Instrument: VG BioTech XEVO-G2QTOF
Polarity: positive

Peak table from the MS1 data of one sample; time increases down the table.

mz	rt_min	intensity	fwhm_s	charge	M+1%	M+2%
624.248	10.94	1.5e2	11	-	-	-
182.962	10.94	1.4e2	8	-	-	-
625.281	10.98	4.4e2	6	-	-	-
333.301	10.98	3.5e2	7	-	-	-
371.254	10.98	3.5e2	10	-	-	-
570.462	10.98	3.0e2	11	-	-	-
268.089	10.98	2.7e2	7	-	-	-
525.220	10.98	2.7e2	7	-	-	-
673.290	10.98	2.7e2	8	-	-	-
433.147	10.98	2.5e2	8	-	-	-
265.251	10.98	2.3e2	11	-	-	-
679.429	10.98	2.0e2	8	-	-	-
439.385	10.98	1.8e2	7	-	-	-
236.141	10.98	1.6e2	6	-	-	-
671.263	11.00	6.1e2	11	-	-	-
654.251	11.00	2.9e2	10	-	-	-
251.186	11.00	2.6e2	10	-	-	-
169.085	11.00	2.5e2	13	-	-	-
679.450	11.00	2.2e2	12	-	-	-
279.091	11.00	2.1e2	13	-	-	-
639.289	11.02	7.7e2	8	-	-	-
643.273	11.02	5.1e2	10	-	-	-
171.150	11.02	3.5e2	11	-	-	-
614.501	11.02	2.0e2	14	-	-	-
189.961	11.02	1.5e2	11	-	-	-
151.096	11.02	1.4e2	16	-	-	-
100.074	11.02	1.4e2	12	-	-	-
245.116	11.04	2.2e2	8	-	-	-
184.131	11.04	2.0e2	11	-	-	-
142.094	11.04	1.6e2	13	-	-	-
669.283	11.06	3.4e2	14	-	-	-
282.250	11.06	2.4e2	10	-	-	-
699.292	11.06	1.8e2	11	-	-	-
86.077	11.06	1.4e2	11	-	-	-
226.181	11.08	8.2e2	29	-	-	-
225.166	11.08	8.1e2	17	-	-	-
182.986	11.08	1.7e2	11	-	-	-
354.412	11.12	3.8e2	11	-	-	-
687.274	11.12	3.5e2	11	-	-	-
612.274	11.12	2.4e2	9	-	-	-
683.303	11.12	1.6e2	9	-	-	-
198.142	11.12	1.4e2	18	-	-	-
240.159	11.14	6.4e2	29	-	-	-
158.115	11.14	2.8e2	19	-	-	-
655.276	11.16	2.2e2	9	-	-	-
640.261	11.16	2.0e2	14	-	-	-
607.257	11.19	8.8e2	9	-	-	-
657.254	11.19	8.6e2	10	-	-	-
1224.525	11.19	2.6e2	5	-	-	-
635.238	11.19	2.5e2	8	-	-	-
681.246	11.19	2.4e2	9	-	-	-
1224.493	11.19	2.2e2	7	-	-	-
673.265	11.19	1.7e2	12	-	-	-
693.456	11.19	1.2e2	11	-	-	-
658.298	11.23	8.2e2	8	-	-	-
271.272	11.23	6.8e2	8	-	-	-
641.267	11.23	6.0e2	12	-	-	-
111.021	11.23	3.4e2	10	-	-	-
599.426	11.23	3.3e2	14	-	-	-
649.425	11.23	3.0e2	7	-	-	-
241.161	11.23	1.6e2	15	-	-	-
869.578	11.23	1.3e2	11	-	-	-
181.121	11.25	4.6e2	6	-	-	-
104.104	11.25	3.9e2	13	-	-	-
235.181	11.25	3.0e2	26	-	-	-
633.240	11.25	2.3e2	7	-	-	-
242.286	11.25	1.8e2	20	-	-	-
639.261	11.27	4.4e2	11	-	-	-
289.140	11.27	4.1e2	17	-	-	-
207.158	11.27	3.5e2	29	-	-	-
200.165	11.28	4.6e2	25	-	-	-
202.179	11.28	3.9e2	22	-	-	-
349.180	11.28	2.8e2	7	-	-	-
254.156	11.28	2.6e2	9	-	-	-
124.084	11.28	2.0e2	14	-	-	-
242.280	11.28	1.6e2	18	-	-	-
136.024	11.28	1.2e2	8	-	-	-
422.305	11.30	5.4e2	6	-	-	-
207.161	11.30	3.5e2	17	-	-	-
235.177	11.30	3.0e2	10	-	-	-
212.127	11.30	2.9e2	5	-	-	-
781.515	11.30	1.5e2	11	-	-	-
509.226	11.30	1.4e2	9	-	-	-
143.125	11.32	4.1e2	4	-	-	-
236.140	11.32	1.9e2	10	-	-	-
104.107	11.36	9.1e2	12	-	-	-
135.077	11.36	5.6e2	22	-	-	-
112.086	11.36	3.3e2	12	-	-	-
541.229	11.36	2.9e2	9	-	-	-
659.214	11.36	2.4e2	9	-	-	-
187.126	11.37	1.3e2	21	-	-	-
273.129	11.39	3.8e2	13	-	-	-
702.280	11.39	1.7e2	8	-	-	-
1212.574	11.42	7.2e2	7	-	-	-
641.291	11.42	5.6e2	5	-	-	-
605.280	11.42	5.3e2	13	-	-	-
671.267	11.42	4.6e2	10	-	-	-
637.305	11.45	6.4e2	6	-	-	-
611.291	11.45	3.1e2	13	-	-	-
648.252	11.45	3.0e2	8	-	-	-
